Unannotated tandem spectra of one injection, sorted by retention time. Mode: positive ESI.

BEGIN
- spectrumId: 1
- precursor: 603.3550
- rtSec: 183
# m/z (Th);intensity
380.2321;100
288.1670;36
382.2440;29
603.3474;25
204.1083;18
381.2291;14
378.2467;11
511.2825;11
512.2987;10
244.0995;9
110.0718;9
586.3536;9
156.0789;8
172.0800;7
266.1549;6
330.1716;5
337.1772;5
176.1186;4
END

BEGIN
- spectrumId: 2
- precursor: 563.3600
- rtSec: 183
# m/z (Th);intensity
182.1199;100
143.0907;76
119.0893;68
145.1057;61
156.0914;53
122.0686;49
105.0747;48
129.0725;46
223.1595;46
174.0927;43
131.0894;39
169.1081;39
251.1450;39
136.1167;35
118.0757;33
70.0701;32
195.1248;32
209.1391;31
END

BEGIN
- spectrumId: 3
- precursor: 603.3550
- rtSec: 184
# m/z (Th);intensity
380.2289;100
288.1642;26
603.3639;24
382.2416;17
378.2480;10
204.1078;8
364.1858;7
226.1248;7
381.2331;7
511.2943;6
330.1812;6
423.2303;6
427.2815;5
286.1784;5
586.3658;5
234.1424;5
95.0906;5
186.0882;5
END

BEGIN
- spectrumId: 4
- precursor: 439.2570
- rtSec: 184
# m/z (Th);intensity
299.2677;100
95.0893;61
81.0744;39
268.2698;36
109.1061;32
123.1196;16
85.1048;15
83.0886;14
97.1062;14
300.2701;12
137.1371;9
71.0892;8
67.0583;8
151.1538;7
103.0785;7
79.0591;6
111.1209;6
97.0665;5
END

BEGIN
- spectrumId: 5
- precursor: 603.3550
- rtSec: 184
# m/z (Th);intensity
380.2290;100
288.1676;47
603.3494;39
204.1060;32
381.2346;24
172.0856;19
116.9101;13
195.1225;11
378.2352;11
328.1672;10
585.3420;10
511.2902;10
221.0979;10
347.2098;10
382.2495;9
586.3522;9
289.1628;9
422.2310;7
END

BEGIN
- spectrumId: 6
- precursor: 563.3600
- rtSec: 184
# m/z (Th);intensity
182.1239;100
143.0874;98
129.0776;75
197.1406;50
160.0785;48
108.0803;47
226.1230;43
221.1449;43
199.1103;38
250.1217;37
122.0634;35
201.1212;34
264.1480;33
119.0893;33
198.1002;32
145.1059;31
181.1105;30
134.1056;29
END

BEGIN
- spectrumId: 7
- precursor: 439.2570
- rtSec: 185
# m/z (Th);intensity
299.2667;100
95.0895;53
109.1064;26
81.0749;20
243.2382;19
268.2704;14
85.1036;14
300.2701;13
103.0777;11
69.0746;10
89.0643;10
83.0912;8
137.1369;8
123.1210;7
71.0903;6
198.1009;5
79.0594;5
111.1188;5
END

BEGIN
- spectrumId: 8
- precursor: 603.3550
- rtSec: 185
# m/z (Th);intensity
380.2310;100
288.1619;25
603.3558;16
204.1115;16
381.2312;16
382.2433;15
110.0732;12
330.1700;9
282.1458;8
181.1045;6
352.2244;6
468.3022;5
331.1737;5
124.0420;5
86.0941;5
266.1633;5
422.2594;5
493.2906;4
END

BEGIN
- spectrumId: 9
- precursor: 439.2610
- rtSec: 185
# m/z (Th);intensity
299.2661;100
95.0890;89
109.1032;41
81.0739;37
268.2715;22
83.0891;20
97.1068;19
85.1020;16
93.0730;15
137.1362;13
117.0942;13
111.1153;10
243.2388;10
86.0962;10
259.1011;10
107.0879;9
123.1218;8
300.2668;8
END

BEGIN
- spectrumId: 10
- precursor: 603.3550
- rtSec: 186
# m/z (Th);intensity
380.2313;100
603.3539;33
204.1052;24
382.2405;22
330.1753;18
288.1679;17
381.2442;17
378.2349;16
289.1669;11
511.3018;8
585.3422;7
467.2931;7
347.2010;7
422.2470;7
394.2073;6
159.0876;6
110.0751;6
266.1678;6
END

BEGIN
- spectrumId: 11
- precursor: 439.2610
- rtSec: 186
# m/z (Th);intensity
299.2659;100
95.0903;61
109.1045;58
85.1050;46
81.0734;42
123.1210;27
243.2378;26
268.2666;23
300.2710;20
83.0890;20
69.0753;17
404.0811;12
244.2363;11
85.0660;10
167.1522;10
84.0957;9
139.1235;9
67.0593;8
END

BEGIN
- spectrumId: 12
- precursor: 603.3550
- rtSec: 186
# m/z (Th);intensity
380.2287;100
288.1608;40
381.2326;34
204.1061;18
586.3356;16
511.2890;13
603.3475;11
422.2415;10
585.3362;10
132.0471;9
145.1056;8
330.1812;7
512.2900;7
289.1568;6
266.1519;6
404.2250;6
332.1928;6
397.2272;5
END

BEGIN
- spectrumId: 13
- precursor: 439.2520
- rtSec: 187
# m/z (Th);intensity
95.0891;100
299.2627;84
81.0742;75
123.1241;47
85.1052;38
300.2695;37
259.0981;32
439.2512;28
268.2714;26
71.0881;25
67.0595;24
83.0868;21
109.1063;19
124.0216;15
151.1542;15
69.0744;15
93.0702;14
111.1193;13
END

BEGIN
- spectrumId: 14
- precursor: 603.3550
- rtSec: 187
# m/z (Th);intensity
380.2278;100
288.1649;36
204.1078;24
603.3512;21
330.1715;8
511.2798;7
136.1147;7
186.0954;7
381.2385;6
422.2415;6
544.3071;5
382.2448;4
378.2433;4
585.3416;4
203.0963;3
433.2531;3
311.9904;3
382.2226;3
END

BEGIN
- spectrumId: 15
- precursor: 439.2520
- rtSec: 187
# m/z (Th);intensity
299.2668;100
95.0883;50
109.1045;43
268.2741;24
85.1063;20
123.1227;20
116.0658;17
81.0735;17
71.0893;17
93.0766;14
280.9838;13
111.1206;13
300.2666;12
97.0610;10
89.0588;9
243.2430;8
207.2150;8
83.0900;8
END

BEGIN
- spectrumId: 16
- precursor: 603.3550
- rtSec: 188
# m/z (Th);intensity
380.2262;100
288.1656;17
603.3504;13
381.2375;12
330.1724;7
289.1638;7
204.1080;6
266.1589;5
511.2918;4
357.1897;4
158.0284;4
585.3436;4
147.0377;4
511.3109;4
270.1526;4
380.2813;3
511.2735;3
382.2437;3
END

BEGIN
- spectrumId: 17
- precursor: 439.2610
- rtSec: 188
# m/z (Th);intensity
299.2670;100
95.0891;53
300.2707;35
109.1070;29
85.1061;26
110.1072;25
97.1011;25
81.0717;23
293.8264;22
71.0912;18
345.8194;17
268.2725;16
165.1677;15
151.1199;14
123.1178;14
96.0923;13
103.0782;12
111.1227;11
END

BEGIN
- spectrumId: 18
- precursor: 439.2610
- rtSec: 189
# m/z (Th);intensity
299.2668;100
95.0899;61
81.0719;29
123.1230;25
109.1075;23
103.0786;21
83.0900;19
89.0653;15
71.0535;14
300.2742;14
243.2343;13
205.1995;13
104.0802;12
268.2712;11
347.8252;10
85.1046;9
105.0798;8
303.2121;7
END

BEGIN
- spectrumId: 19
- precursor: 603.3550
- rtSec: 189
# m/z (Th);intensity
380.2276;100
381.2304;22
288.1655;18
397.2148;17
204.1112;11
382.2315;10
209.1308;10
585.3266;6
484.2388;6
493.2606;6
143.0818;6
205.1024;5
121.0713;4
294.1482;4
586.3293;4
390.0785;4
172.0777;4
512.2878;4
END

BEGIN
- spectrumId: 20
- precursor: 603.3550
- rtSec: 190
# m/z (Th);intensity
380.2299;100
288.1625;20
381.2314;14
204.1040;12
383.2384;12
204.1209;11
511.2890;10
512.3024;9
382.2451;8
330.1792;8
585.3527;8
410.7739;5
235.1233;4
603.3479;4
379.2049;3
422.2180;3
286.1868;3
286.1631;3
END

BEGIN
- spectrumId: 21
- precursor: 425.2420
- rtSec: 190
# m/z (Th);intensity
259.0995;100
300.1765;64
205.0908;46
314.1813;38
282.2790;34
313.1872;34
364.2166;32
347.8281;30
218.2123;29
231.1368;28
367.8191;28
302.6979;27
382.2694;25
385.8490;23
332.8115;22
321.1025;20
191.0717;20
289.8494;20
END

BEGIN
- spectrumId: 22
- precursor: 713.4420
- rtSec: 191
# m/z (Th);intensity
115.0905;100
226.1270;48
86.1020;40
102.0602;32
84.0494;29
70.0691;25
124.1152;21
129.0712;17
198.1303;15
231.1067;15
103.0673;15
362.2566;14
197.1385;14
136.0812;14
482.3292;13
699.3874;12
126.0569;12
199.1851;11
END

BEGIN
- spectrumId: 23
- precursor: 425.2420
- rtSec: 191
# m/z (Th);intensity
425.2371;100
259.1031;58
259.1405;24
313.1879;19
163.0742;12
231.1507;11
177.0886;9
113.0881;8
214.1176;8
243.1525;8
80.0288;7
206.0951;7
347.8285;7
362.2682;7
241.0951;6
297.1984;6
383.1371;6
119.0419;6
END

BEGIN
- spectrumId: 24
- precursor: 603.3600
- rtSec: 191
# m/z (Th);intensity
380.2329;100
288.1672;53
204.1050;27
381.2324;22
511.2844;17
142.9552;12
164.1068;11
330.1791;11
485.7861;11
378.2531;9
381.2127;9
236.1306;9
289.1598;8
422.2276;8
110.0805;8
290.1673;7
501.8275;7
174.0933;7
END

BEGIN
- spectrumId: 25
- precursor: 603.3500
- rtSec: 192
# m/z (Th);intensity
380.2281;100
288.1660;52
603.3545;28
381.2369;20
204.1069;17
511.2924;16
220.1185;15
585.3531;12
144.1005;9
397.2168;8
404.2196;7
422.2558;6
205.0945;6
330.1758;6
441.2376;6
585.9392;6
205.1067;6
509.0110;6
END

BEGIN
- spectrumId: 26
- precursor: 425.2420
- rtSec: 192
# m/z (Th);intensity
425.2416;100
259.1027;71
313.1903;13
205.0891;13
259.1346;11
231.1386;8
260.1062;6
232.1484;6
147.0439;6
177.0951;5
264.0555;5
206.0995;5
300.1790;4
149.0624;4
150.1078;4
363.2394;4
217.1260;3
314.1825;3
END

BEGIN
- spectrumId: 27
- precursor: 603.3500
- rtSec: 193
# m/z (Th);intensity
380.2305;100
288.1662;52
381.2277;33
603.3560;31
330.1710;17
204.1005;11
124.0410;10
330.1897;9
382.2384;8
585.3396;8
471.1415;7
204.1166;7
397.3300;7
289.1689;7
473.1493;7
159.1226;7
189.1820;6
143.0986;6
END

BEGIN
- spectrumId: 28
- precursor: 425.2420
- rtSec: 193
# m/z (Th);intensity
425.2382;100
259.1000;83
231.1400;13
260.1055;10
259.1350;9
313.1829;9
205.0888;6
300.1706;6
349.8063;5
301.1779;5
363.2263;5
367.8186;3
217.1258;3
149.0672;3
231.1133;3
297.1847;2
243.1406;2
407.2231;2
END

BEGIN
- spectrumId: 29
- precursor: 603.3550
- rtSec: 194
# m/z (Th);intensity
380.2298;100
288.1689;87
511.2870;26
330.1720;20
95.0880;18
512.2980;17
204.1146;17
423.2339;17
264.1393;13
585.3304;12
422.2337;12
381.2446;10
150.0960;10
286.1931;10
588.3896;9
543.3878;9
505.2843;9
78.0433;8
END

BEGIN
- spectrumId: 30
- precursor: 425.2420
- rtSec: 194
# m/z (Th);intensity
425.2403;100
259.1019;69
231.1421;20
313.1860;17
259.1378;16
163.0770;10
205.0910;10
260.1042;8
163.0359;6
149.0603;6
271.1732;4
301.1880;4
314.1734;4
164.0891;3
407.2359;3
105.0390;3
190.1023;3
217.1241;3
END
